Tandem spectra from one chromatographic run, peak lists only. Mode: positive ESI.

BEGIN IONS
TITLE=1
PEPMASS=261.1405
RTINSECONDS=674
261.1415 100
245.1664 5
205.1307 4
END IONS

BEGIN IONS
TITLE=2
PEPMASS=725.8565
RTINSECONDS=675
725.8562 100
685.4609 1
679.4856 2
621.4398 2
583.4131 1
563.3965 1
554.8934 1
554.3921 1
525.8733 1
525.3704 2
505.3509 2
496.8500 1
496.3482 3
467.8279 1
467.3254 3
447.3089 2
438.8060 2
438.3043 3
409.7848 1
409.2814 3
389.2648 2
380.2598 2
351.2375 1
313.2104 1
233.1835 1
186.1309 1
175.1393 1
117.0953 2
END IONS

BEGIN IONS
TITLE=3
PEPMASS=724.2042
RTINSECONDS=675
722.5035 29
722.2562 30
722.0007 33
685.4604 30
680.4874 28
679.4856 63
621.4429 58
583.4161 29
563.3953 53
554.8926 37
554.3891 54
525.8710 33
525.3694 66
505.3527 45
496.8498 47
496.3469 76
467.8280 48
467.3270 87
447.3085 75
438.8050 43
438.3038 100
409.7818 34
409.2813 78
389.2660 61
380.2598 56
186.1310 29
175.1385 34
117.0952 44
END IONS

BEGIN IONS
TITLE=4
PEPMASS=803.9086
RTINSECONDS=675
803.9082 100
795.5739 1
737.5276 1
621.4393 1
613.4266 1
584.4041 1
555.8792 1
555.3843 1
526.3608 1
525.3694 1
505.3507 1
497.8401 1
497.3360 1
496.3467 1
468.3139 1
467.8260 1
467.3229 1
447.3093 1
439.2966 1
438.3053 1
410.2707 1
409.2796 1
389.2628 1
381.2517 1
255.1271 1
175.1400 1
123.0459 1
117.0959 1
END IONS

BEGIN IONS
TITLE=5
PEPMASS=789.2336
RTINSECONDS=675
789.2319 100
741.2000 1
740.8670 3
740.5345 3
740.1978 2
621.4380 1
562.3889 1
533.3705 1
525.3676 1
511.3596 1
505.3479 1
504.3452 1
475.3198 2
467.3238 1
453.3073 1
447.3095 1
446.3028 1
438.3046 1
417.2787 1
389.2678 1
388.2595 1
255.1292 1
233.1830 1
197.0862 1
175.1404 1
123.0460 1
117.0946 1
99.0843 1
END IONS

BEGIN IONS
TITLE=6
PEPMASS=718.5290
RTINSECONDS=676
679.4841 49
621.4404 43
583.4133 28
563.3987 42
554.3918 54
525.8709 31
525.3694 64
505.3530 41
496.8516 39
496.3475 69
467.8262 38
467.3250 100
447.3105 66
438.8051 31
438.3031 87
409.7850 31
409.2823 99
389.2661 48
380.2606 63
371.2539 35
351.2385 31
313.2097 23
233.1826 26
197.0858 22
186.1308 34
175.1386 36
123.0465 24
117.0947 54
END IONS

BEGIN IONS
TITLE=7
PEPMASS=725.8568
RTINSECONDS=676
725.8562 100
680.4887 1
679.4833 2
621.4429 2
583.4146 1
563.3985 1
554.8937 1
554.3911 1
525.8709 1
525.3705 2
505.3532 2
496.8498 1
496.3475 3
467.8273 2
467.3252 3
447.3088 2
438.8051 1
438.3044 3
409.7836 1
409.2802 3
389.2651 2
380.2592 2
371.2550 1
351.2386 1
313.2102 1
186.1299 1
175.1398 1
117.0954 2
END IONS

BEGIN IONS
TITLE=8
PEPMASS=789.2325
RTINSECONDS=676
789.2319 100
753.5270 1
741.2034 1
740.8668 2
740.5316 2
740.1986 2
737.5286 1
679.4839 1
621.4393 1
591.4086 1
562.3865 1
533.3665 1
525.3736 1
504.3436 1
496.3469 1
475.3207 2
447.3107 1
446.2998 2
438.3029 1
417.2794 1
388.2574 1
233.1853 1
197.0866 1
175.1389 1
157.1281 1
123.0463 1
117.0946 2
99.0836 1
END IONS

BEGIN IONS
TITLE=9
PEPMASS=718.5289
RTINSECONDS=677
679.4848 43
621.4427 36
583.4142 24
563.3964 47
554.3931 44
525.8704 24
525.3685 50
505.3544 42
496.8517 32
496.3475 75
487.3390 22
467.8268 39
467.3257 100
447.3105 71
438.8039 38
438.3031 97
409.7847 33
409.2816 77
389.2641 59
380.7615 21
380.2593 59
371.2536 25
351.2390 27
186.1300 29
175.1389 28
157.1268 24
157.1088 26
117.0953 45
END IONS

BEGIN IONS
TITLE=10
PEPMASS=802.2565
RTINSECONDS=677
797.5569 48
795.5710 77
739.5068 50
737.5288 50
679.4846 60
613.9271 45
613.4228 50
584.4023 47
555.3832 76
526.8629 48
526.3627 73
525.3686 74
505.3579 56
497.8366 53
497.3418 100
496.8531 46
496.3487 66
468.8176 47
468.3146 84
467.3252 69
447.3102 54
439.2972 54
438.3023 84
410.2697 75
409.2819 67
391.2450 57
123.0456 47
117.0961 72
END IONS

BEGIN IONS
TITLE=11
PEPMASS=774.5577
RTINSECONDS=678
774.5579 100
767.5433 1
737.5318 2
726.8657 1
726.5223 3
726.1924 6
725.8586 9
725.5222 6
525.3677 1
511.3532 1
496.8483 1
496.3479 2
482.3325 2
467.3242 2
453.8114 1
453.3062 1
447.3106 1
438.3039 1
424.2885 2
409.2833 1
395.2633 1
329.1718 1
255.1300 1
197.0855 2
175.1389 2
137.0612 1
123.0466 2
117.0958 2
END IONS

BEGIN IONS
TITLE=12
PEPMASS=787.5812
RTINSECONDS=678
740.8672 67
740.5323 59
740.1950 90
737.5304 55
679.4838 58
621.4406 56
620.4333 74
591.4118 62
562.3877 74
533.8743 57
533.3711 65
525.3709 61
504.3465 92
475.8276 73
475.3261 61
467.3259 100
447.3094 65
446.3017 65
438.3051 52
417.2812 66
409.2837 55
389.2628 77
388.2599 57
380.2603 60
197.0860 55
157.1279 59
123.0456 58
117.0953 73
END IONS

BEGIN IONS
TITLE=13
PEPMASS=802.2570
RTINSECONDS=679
797.5633 62
795.5780 53
739.5173 48
613.4247 57
584.9023 47
584.4008 59
555.8853 46
555.3800 78
526.3613 100
505.3561 56
497.8393 47
497.3421 98
496.3464 68
468.3173 67
467.3275 62
447.3089 46
439.2950 85
438.3047 73
410.2741 56
409.2797 63
380.2597 40
255.1311 42
197.0852 46
175.1398 55
157.1280 41
123.0462 55
117.0944 58
99.0848 58
END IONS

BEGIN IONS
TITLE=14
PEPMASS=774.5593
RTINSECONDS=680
774.5589 100
767.5473 1
737.5301 1
726.5264 2
726.1923 4
725.8577 5
725.5244 3
540.3798 1
525.3748 1
511.8563 1
511.3566 1
505.3564 1
496.3515 1
482.3348 2
467.8271 1
467.3290 2
453.3118 2
447.3116 1
438.3061 2
424.2910 1
409.2804 1
395.2687 1
389.2682 1
380.2607 1
255.1313 1
175.1395 1
123.0467 1
117.0956 1
END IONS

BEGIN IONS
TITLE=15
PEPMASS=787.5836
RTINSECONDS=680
753.5328 59
737.5312 56
679.4876 60
621.4435 58
591.9113 45
591.4084 48
562.3899 63
533.8693 59
533.3678 100
525.3705 57
505.3515 62
504.3454 90
496.3489 53
475.3242 85
467.3287 82
463.3036 46
447.3059 62
446.8025 48
446.3036 67
438.3039 74
417.2798 91
409.2833 62
405.2613 46
388.2592 62
380.2618 52
175.1391 70
157.1272 49
117.0960 55
END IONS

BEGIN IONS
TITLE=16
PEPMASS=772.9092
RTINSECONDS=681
769.5429 29
767.5455 37
726.5280 34
726.1937 48
725.8613 100
725.5251 75
679.4861 34
569.3983 27
563.3990 26
540.3755 33
525.3707 34
511.3579 46
496.3509 34
482.8374 30
482.3330 32
467.3301 35
453.8142 26
453.3135 49
447.3124 32
438.3069 50
424.2887 41
419.2811 33
409.2849 39
395.2678 37
366.2481 27
175.1403 51
123.0471 26
117.0959 28
END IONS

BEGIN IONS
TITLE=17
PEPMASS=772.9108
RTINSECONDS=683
767.5456 57
737.5312 50
726.1935 50
725.8622 100
725.5286 67
709.5042 52
679.4899 47
621.4472 48
540.3809 61
525.3731 44
511.8616 53
511.3581 66
505.3560 48
496.3547 56
482.3344 63
467.3305 64
453.3116 85
447.3146 50
438.3063 62
424.2928 54
419.2812 47
409.2864 63
395.2666 50
389.2691 56
361.2380 47
175.1404 48
157.1279 50
117.0956 86
END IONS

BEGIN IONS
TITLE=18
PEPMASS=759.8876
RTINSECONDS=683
759.8861 100
757.4086 1
723.5175 1
621.4464 1
583.4222 1
547.3865 1
518.3638 2
496.3539 2
489.3426 2
467.3311 1
460.3212 1
447.3140 1
438.3076 2
431.2976 2
409.2824 2
402.2747 2
380.2604 1
329.1713 2
255.1301 2
237.1198 1
209.0883 2
197.0867 2
195.1085 1
179.0753 1
175.1402 1
137.0634 2
123.0471 2
117.0955 2
END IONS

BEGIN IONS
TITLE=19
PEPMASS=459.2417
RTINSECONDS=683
457.3712 32
329.1700 19
295.1623 12
269.1486 36
255.1307 80
253.1514 14
253.1178 19
251.1370 25
239.1352 15
237.1203 27
223.1054 23
221.1252 15
211.1014 12
210.0916 13
209.0898 27
197.0867 47
195.1075 32
193.0932 29
183.0712 51
181.0910 43
179.0759 21
164.0865 15
139.0774 17
138.0706 14
137.0637 47
123.0466 100
121.1072 13
121.0684 13
END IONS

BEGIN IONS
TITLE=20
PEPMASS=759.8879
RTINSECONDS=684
759.8875 100
723.5199 1
679.4936 1
621.4410 1
563.4068 1
554.3975 1
525.3735 1
518.8676 1
518.3657 1
496.3526 2
489.3439 2
467.3317 2
460.8236 1
460.3203 2
447.3127 2
438.3074 2
433.3000 1
431.8015 1
431.2973 2
409.2844 2
402.2800 2
389.2735 1
255.1336 1
237.1199 1
197.0865 1
137.0640 1
123.0471 2
117.0958 2
END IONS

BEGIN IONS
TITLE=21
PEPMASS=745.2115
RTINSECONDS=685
745.2101 100
737.5396 2
726.1983 2
725.8647 4
725.5275 5
679.4912 2
621.4496 2
554.3962 2
525.3755 2
505.3602 2
496.3470 3
467.8303 2
467.3315 3
447.3147 2
438.3086 3
409.2859 3
389.2673 2
380.2621 2
351.2408 2
329.1716 2
255.1300 2
237.1185 2
209.0875 2
197.0871 2
175.1416 2
137.0629 2
123.0475 4
117.0967 2
END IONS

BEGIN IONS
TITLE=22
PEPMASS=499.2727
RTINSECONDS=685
497.2930 24
497.2589 22
295.1658 43
293.1478 22
269.1469 22
267.1309 23
255.1336 69
253.1146 30
251.1371 22
237.1547 28
237.1204 60
235.1430 30
223.1042 52
211.1040 23
209.0888 29
197.0893 34
195.1088 40
193.0925 37
183.0704 31
181.0910 76
179.1117 28
179.0738 40
177.0976 22
165.0571 28
163.0784 30
137.0631 60
123.0469 100
121.0693 29
END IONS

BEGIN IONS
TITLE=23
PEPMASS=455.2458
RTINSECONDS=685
455.2495 19
453.2295 22
325.1740 19
323.1598 20
267.1331 43
265.1187 19
255.1339 24
251.1371 33
251.1000 22
237.1205 32
235.1416 22
223.1031 29
221.1272 18
211.1034 20
209.0879 59
207.1089 22
197.0902 39
195.1077 20
193.0922 43
183.0712 22
181.0915 66
179.1130 34
179.0779 20
164.0887 20
153.0595 17
137.0631 48
123.0475 100
121.0671 20
END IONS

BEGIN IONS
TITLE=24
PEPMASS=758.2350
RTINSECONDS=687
737.5299 48
723.5152 56
665.4764 47
621.4490 50
576.4092 48
554.3950 49
547.3912 59
525.3737 56
518.3645 65
505.3582 50
496.3519 78
489.3454 100
467.3287 74
460.3235 56
447.3121 60
438.3068 79
433.2981 53
431.2951 60
409.2861 100
402.2772 59
389.2707 64
380.2645 58
375.2542 47
255.1324 45
175.1411 50
157.1281 48
123.0464 56
117.0967 46
END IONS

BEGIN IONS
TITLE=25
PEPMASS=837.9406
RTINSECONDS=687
837.9398 100
796.5787 1
789.2419 1
679.4908 1
635.9463 1
635.4430 1
613.4325 1
606.4170 1
577.4005 1
526.3666 1
519.3588 1
497.3447 1
490.3352 1
489.3495 1
467.3291 1
461.3126 1
455.2465 1
447.3138 1
438.3044 1
432.2935 1
389.2665 1
181.0921 1
177.1199 1
157.1319 1
151.0912 1
123.0483 1
117.0968 1
99.0842 1
END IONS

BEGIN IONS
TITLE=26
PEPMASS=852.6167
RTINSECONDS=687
852.6163 100
795.5813 1
737.5418 1
657.4551 1
628.9344 1
628.4385 1
606.4297 1
599.4099 1
570.3935 2
541.3684 2
512.8466 1
512.3464 1
496.3504 1
467.3327 1
455.2457 1
438.3107 1
409.2855 1
389.2749 1
237.1207 1
233.1850 1
211.1043 1
197.0868 1
181.0916 1
175.1425 1
173.1049 1
157.1258 1
137.0634 1
123.0472 1
END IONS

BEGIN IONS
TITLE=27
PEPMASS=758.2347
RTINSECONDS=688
737.5316 53
723.5176 45
679.4922 74
665.4772 42
583.4182 45
576.4080 42
563.4023 53
554.3962 56
547.3881 67
525.3746 55
518.3652 69
496.3490 95
491.3394 45
489.3430 94
467.8287 42
467.3277 69
460.3203 100
447.3141 43
438.3072 75
433.2987 46
431.3005 89
409.2848 57
402.2765 83
375.2538 42
233.1853 46
175.1412 51
123.0457 42
117.0956 83
END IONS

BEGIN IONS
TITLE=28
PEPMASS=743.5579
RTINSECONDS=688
740.5325 34
738.5380 30
737.5342 82
679.4916 66
621.4456 63
583.4223 38
563.4024 44
554.8953 34
554.3953 48
525.8777 49
525.3765 64
505.3574 49
496.8509 49
496.3525 94
467.8334 60
467.3283 89
447.3107 79
438.8091 52
438.3089 100
409.7863 34
409.2856 99
389.2700 65
380.7617 32
380.2631 59
313.2134 34
233.1843 37
175.1398 41
117.0966 53
END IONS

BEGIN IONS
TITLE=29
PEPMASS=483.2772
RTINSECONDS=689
483.2775 22
481.2694 38
351.1915 25
295.1628 25
293.1812 19
293.1499 18
265.1151 19
255.1323 31
253.1145 24
251.1362 34
239.0980 21
237.1207 66
235.1394 34
223.1037 51
221.1268 29
209.0859 39
197.0873 28
195.1064 38
193.0926 39
183.0715 29
181.0922 55
179.0746 30
177.0972 33
164.0872 23
163.0814 17
137.0640 33
123.0468 100
121.0679 30
END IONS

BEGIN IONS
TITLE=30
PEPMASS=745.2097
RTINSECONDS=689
745.2092 100
738.5357 1
737.5317 2
680.4948 1
679.4883 2
621.4471 1
583.4181 1
563.3984 1
554.8990 1
554.3964 2
525.8775 1
525.3707 2
505.3560 1
496.8539 1
496.3510 3
467.8311 2
467.3297 3
447.3130 2
438.8093 2
438.3065 3
409.7857 1
409.2839 3
389.2686 2
380.2610 2
351.2417 1
313.2113 1
175.1400 1
117.0957 2
END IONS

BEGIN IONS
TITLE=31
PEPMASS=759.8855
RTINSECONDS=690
759.8851 100
737.5309 1
723.5170 1
679.4894 1
665.4755 1
576.4079 1
547.3859 1
525.3701 1
518.3659 1
496.8542 1
496.3538 1
489.3411 1
467.8308 1
467.3299 1
460.3197 1
447.3127 1
438.3074 1
433.2964 1
431.8008 1
431.2992 2
409.2836 2
402.7772 1
402.2775 1
389.2654 1
380.2631 1
175.1421 1
117.0969 1
99.0848 1
END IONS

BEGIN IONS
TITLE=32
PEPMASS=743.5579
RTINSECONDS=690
738.5317 26
737.5351 64
680.4911 29
679.4908 61
621.4459 44
612.4434 30
583.4205 28
563.4022 58
554.8973 30
554.3972 57
525.8735 35
525.3721 69
505.3558 46
496.8503 42
496.3521 73
467.8319 43
467.3286 95
447.3121 63
438.8087 49
438.3059 100
409.7834 42
409.2836 82
389.2679 49
380.2633 47
351.2403 34
175.1403 40
123.0461 29
117.0956 33
END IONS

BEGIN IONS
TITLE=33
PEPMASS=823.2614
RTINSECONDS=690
823.2614 100
774.5560 1
774.2264 1
679.4896 1
613.4283 1
584.4072 1
555.8868 1
555.3860 1
526.3611 1
525.3729 1
497.3446 1
496.3487 1
475.3274 1
468.8167 1
467.3282 1
453.3153 1
447.3106 1
439.2972 1
438.8078 1
438.3098 1
410.2779 1
409.2795 1
403.2122 1
391.2465 1
380.2643 1
197.0873 1
123.0475 1
117.0957 1
END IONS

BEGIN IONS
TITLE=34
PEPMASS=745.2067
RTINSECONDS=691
745.2065 100
737.5307 2
679.4885 2
621.4453 1
612.4377 1
583.4159 1
563.3989 1
554.8961 1
554.3933 2
525.8716 1
525.3695 2
505.3527 1
496.8513 1
496.3491 3
467.8277 1
467.3277 3
447.3103 2
438.8059 1
438.3051 2
409.7865 1
409.2826 3
389.2671 2
380.2611 2
351.2383 1
313.2113 1
186.1312 1
175.1396 1
117.0962 1
END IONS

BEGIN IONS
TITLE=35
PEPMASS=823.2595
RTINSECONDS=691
823.2587 100
795.5702 1
737.5349 1
700.4996 1
613.4299 1
584.9072 1
584.4039 1
555.3843 1
526.3620 2
525.3696 1
505.3545 1
497.3423 1
496.3466 1
468.3186 1
467.8295 1
467.3257 1
439.2951 1
438.3025 1
410.2796 1
409.2795 1
233.1822 1
197.0859 1
186.1300 1
175.1408 1
157.1271 1
117.0957 1
99.0845 1
87.0472 1
END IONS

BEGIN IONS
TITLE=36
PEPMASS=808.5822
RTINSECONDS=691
808.5827 100
806.8083 1
806.5559 1
806.3186 1
760.5497 2
760.2136 3
759.8818 5
759.5490 3
737.5278 1
679.4854 1
620.4352 1
591.4119 1
562.3854 1
533.3654 1
504.3448 1
475.8255 1
467.3310 1
447.3077 1
446.3037 1
438.3052 1
409.2808 1
403.2088 1
389.2628 1
385.2007 1
157.1269 1
123.0469 2
117.0945 1
87.0474 1
END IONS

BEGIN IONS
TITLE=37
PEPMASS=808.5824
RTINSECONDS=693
808.5807 100
795.5803 1
760.5478 1
760.2183 2
759.8798 2
759.5458 2
744.8667 1
591.9129 1
591.4109 1
563.3931 1
562.3932 1
533.3685 1
525.3707 1
505.3552 1
504.3452 1
496.3499 1
482.3335 1
475.3269 1
467.3265 1
453.3082 1
446.3017 1
438.3042 1
417.2801 1
409.2836 1
255.1305 1
181.0895 1
117.0961 1
99.0853 1
END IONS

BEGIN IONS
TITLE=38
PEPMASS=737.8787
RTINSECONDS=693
679.4854 46
621.4416 37
612.4366 26
583.4128 36
563.3979 33
554.8959 23
554.3941 54
525.8713 29
525.3690 68
505.3574 51
496.8490 41
496.3482 73
467.8291 36
467.3268 89
447.3092 67
438.8052 44
438.3044 100
409.7840 36
409.2816 81
389.2648 54
380.2596 67
371.2545 23
351.2382 31
313.2094 30
186.1307 37
175.1395 36
157.1088 24
117.0948 50
END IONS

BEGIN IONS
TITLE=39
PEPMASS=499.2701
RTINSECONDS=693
499.2724 18
497.2925 18
497.2524 26
309.1776 17
295.1621 34
271.1250 16
267.1318 16
255.1300 54
253.1525 17
253.1126 19
251.1356 20
237.1194 70
235.1393 28
223.1028 44
221.1231 22
211.1017 19
209.0838 26
197.0859 37
195.1069 40
193.0908 37
182.0949 16
181.0890 54
179.1111 15
179.0731 17
177.0950 15
164.0857 15
137.0618 45
123.0464 100
END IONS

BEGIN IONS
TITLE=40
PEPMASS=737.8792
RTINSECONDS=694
679.4858 49
621.4420 42
612.4377 27
583.4169 38
563.3981 38
554.3928 48
525.8719 31
525.3707 65
505.3540 42
496.8535 36
496.3497 87
467.8280 46
467.3282 100
447.3112 60
438.8078 42
438.3048 96
409.7837 35
409.2825 95
389.2656 61
380.2606 58
351.2417 34
313.2090 25
186.1315 27
181.0897 25
175.1400 43
157.1287 24
123.0459 23
117.0949 53
END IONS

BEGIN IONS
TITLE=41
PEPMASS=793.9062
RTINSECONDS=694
793.9059 100
746.2087 2
745.8763 3
745.5414 7
745.2059 8
744.8724 7
656.4655 1
569.3962 1
540.8803 1
525.3695 1
511.3512 2
496.3499 1
482.3321 1
477.3276 1
467.3258 1
453.8102 1
453.3125 1
438.3029 1
424.2846 1
329.1687 1
255.1316 1
209.0859 1
197.0855 1
181.0900 1
175.1404 1
157.1274 1
137.0622 1
117.0953 1
END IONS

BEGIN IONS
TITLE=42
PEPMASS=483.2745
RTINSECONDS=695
483.2715 47
481.2936 26
481.2588 42
353.2073 20
351.1936 31
295.1654 31
277.1507 20
267.1302 30
255.1320 36
251.1356 53
239.0969 21
237.1204 43
235.1411 30
223.1059 50
221.1247 30
209.0863 38
207.1062 18
197.0854 38
195.1052 31
193.0919 40
183.0692 17
181.0917 57
179.0741 30
177.0950 30
163.0791 32
137.0617 42
123.0458 100
121.0678 32
END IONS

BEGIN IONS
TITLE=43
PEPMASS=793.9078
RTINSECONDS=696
793.9063 100
767.5393 1
745.8768 2
745.5428 4
745.2087 6
744.8735 4
737.5331 1
709.5032 1
679.4892 1
569.4030 1
540.3807 1
525.3691 1
511.3559 2
496.3553 1
482.8351 1
482.3339 2
467.3300 1
453.3100 1
438.3057 1
424.2843 1
419.2803 1
409.2868 1
395.2644 1
361.2365 1
313.2090 1
209.0871 1
175.1390 1
117.0952 1
END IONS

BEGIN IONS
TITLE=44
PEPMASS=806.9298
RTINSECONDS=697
795.5800 59
759.8798 51
737.5342 91
679.4928 54
621.4438 56
591.4170 51
562.8914 57
562.3914 59
533.3658 77
525.3718 67
504.3471 74
496.8488 48
496.3539 81
475.3224 61
467.3273 100
463.3059 50
446.3034 67
438.3024 76
417.2789 66
409.2834 62
405.2607 52
389.2647 50
388.2548 58
380.2617 51
197.0852 64
157.1289 51
123.0458 52
117.0948 53
END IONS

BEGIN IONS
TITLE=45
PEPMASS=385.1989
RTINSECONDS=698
385.1988 12
383.2181 11
311.1580 8
256.1301 13
255.1305 100
253.1161 19
251.1369 16
237.1204 11
223.1030 16
221.1263 10
211.1026 10
209.0893 10
197.0845 31
195.1068 26
193.0913 11
183.0707 48
181.0891 27
179.1125 12
179.0741 18
177.0957 8
165.0596 9
163.0759 14
138.0685 9
137.0628 30
125.0264 9
123.0459 50
121.0677 22
109.1072 8
END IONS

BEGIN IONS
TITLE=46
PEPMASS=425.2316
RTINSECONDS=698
425.2309 24
423.2522 24
423.2184 26
365.2100 16
351.1899 18
309.1782 17
295.1634 32
293.1458 21
277.1520 23
267.1327 23
255.1318 29
251.1341 28
249.1192 15
237.1181 53
235.1382 26
223.1034 49
209.0886 28
197.0864 20
195.1070 27
193.0912 40
183.0711 23
181.0909 76
179.0752 27
165.0582 18
138.0675 19
137.0625 35
123.0459 100
121.0681 22
END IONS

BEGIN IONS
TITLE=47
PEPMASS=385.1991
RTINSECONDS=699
385.2003 13
383.2129 12
311.1590 14
295.1651 11
256.1328 9
255.1308 100
253.1503 15
253.1149 15
239.1378 8
237.1192 28
224.1060 8
209.0861 11
197.0869 43
195.1069 23
193.0908 20
183.0698 59
181.0899 44
180.0783 7
179.1087 9
179.0741 9
165.0569 9
163.0784 10
138.0698 12
137.0627 15
125.0255 11
123.0467 66
121.0674 21
80.0262 8
END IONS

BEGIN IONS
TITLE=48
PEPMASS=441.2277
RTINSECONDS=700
441.2216 23
439.2485 37
311.1578 20
309.1456 21
295.1642 28
255.1297 59
253.1497 21
251.1333 32
251.0997 28
237.1549 23
237.1207 42
235.1389 33
223.1029 37
221.1243 27
211.0998 26
209.0869 37
207.1068 21
197.0876 34
195.1075 47
193.0925 41
183.0704 38
181.0904 100
179.1128 31
179.0748 29
177.0963 28
137.0624 32
123.0470 88
121.0673 29
END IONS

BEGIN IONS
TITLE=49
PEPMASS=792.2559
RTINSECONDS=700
745.5405 62
745.2042 100
744.8721 86
737.5318 41
627.4426 41
569.4008 59
540.3779 82
518.3630 39
511.8564 46
511.3563 68
496.8502 41
496.3473 56
482.3343 76
467.8289 43
467.3254 81
453.8122 46
453.3106 65
447.3123 43
438.8069 49
438.3052 56
424.2888 60
409.2852 53
380.2611 60
366.2429 46
197.0867 44
186.1309 42
175.1406 44
117.0963 54
END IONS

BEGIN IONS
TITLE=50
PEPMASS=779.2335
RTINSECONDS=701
779.2321 100
737.5263 1
679.4904 1
621.4415 1
576.4072 1
547.8904 1
547.3892 1
525.3709 1
518.3605 2
496.8505 1
496.3490 1
491.3413 1
489.8423 1
489.3418 2
467.3258 1
460.3221 2
438.3068 1
431.2955 1
409.2855 2
402.2748 2
375.2531 1
255.1315 2
197.0845 1
186.1326 1
175.1428 1
137.0639 1
123.0473 1
117.0957 1
END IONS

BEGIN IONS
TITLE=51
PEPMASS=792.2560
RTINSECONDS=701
745.8809 41
745.5392 60
745.2079 99
744.8748 50
737.5350 43
679.4897 58
598.4203 42
569.4013 55
554.3944 49
525.8739 42
525.3724 55
511.3569 72
496.3513 59
482.3346 100
467.3289 50
453.8150 41
453.3116 80
447.3094 55
438.3073 81
424.2906 72
409.2806 66
402.2729 42
395.2661 38
380.2625 52
255.1306 45
157.1285 42
123.0482 50
117.0963 59
END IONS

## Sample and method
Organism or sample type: Mus musculus
MS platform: maXis
Preparation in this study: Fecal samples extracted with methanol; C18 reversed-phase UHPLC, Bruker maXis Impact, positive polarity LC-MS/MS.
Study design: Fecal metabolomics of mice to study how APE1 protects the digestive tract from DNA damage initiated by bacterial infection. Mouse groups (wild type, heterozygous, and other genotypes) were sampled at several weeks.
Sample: method: C18 RP-UHPLC, positive mode, maXis Impact; extract: methanol; material: feces
Dataset: SEED Mouse Fecal
Repository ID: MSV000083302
